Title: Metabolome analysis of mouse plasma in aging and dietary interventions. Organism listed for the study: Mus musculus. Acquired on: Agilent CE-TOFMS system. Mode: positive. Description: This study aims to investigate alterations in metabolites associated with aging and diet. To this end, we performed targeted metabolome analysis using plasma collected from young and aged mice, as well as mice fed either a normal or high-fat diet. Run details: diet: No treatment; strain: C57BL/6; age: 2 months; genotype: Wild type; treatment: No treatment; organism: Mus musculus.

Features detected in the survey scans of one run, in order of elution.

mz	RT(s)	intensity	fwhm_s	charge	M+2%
116.991	3025	6.4e3	6	-	-
162.991	3025	4.5e3	15	-	-
135.023	3025	3.8e3	5	-	-
93.092	3026	5.0e3	17	-	-
67.257	3026	2.8e3	4	-	-
311.254	3027	5.2e3	428	-	-
165.014	3027	2.6e3	19	-	-
107.073	3028	3.9e3	23	-	-
116.996	3028	5.4e3	11	-	-
66.253	3029	7.9e3	7	-	-
67.016	3031	3.2e3	3	-	-
55.037	3033	1.1e4	6	-	-
153.035	3033	6.5e3	7	-	-
93.088	3033	4.5e3	5	-	-
66.493	3034	5.2e3	7	-	-
66.983	3034	3.5e3	5	-	-
67.219	3034	3.1e3	6	-	-
66.738	3034	3.9e3	5	-	-
65.893	3035	1.0e4	7	-	-
66.230	3035	8.4e3	10	-	-
107.069	3035	3.6e3	10	-	-
66.371	3036	6.3e3	10	-	-
116.986	3036	5.0e3	5	-	-
97.171	3037	7.9e3	154	-	-
425.220	3037	7.0e3	9	-	-
165.058	3038	5.8e3	7	-	-
67.002	3038	3.1e3	3	-	-
135.027	3038	3.0e3	15	-	-
66.865	3038	3.6e3	9	-	-
66.024	3040	8.8e3	12	-	-
67.200	3040	3.0e3	4	-	-
385.291	3041	2.7e3	59	-	-
83.150	3041	2.7e3	33	-	-
66.206	3042	9.4e3	7	-	-
68.019	3042	4.5e3	41	-	-
66.512	3043	5.2e3	7	-	-
162.991	3044	4.4e3	10	-	-
84.959	3046	3.0e3	14	-	-
66.889	3046	3.4e3	7	-	-
66.531	3048	5.0e3	8	-	-
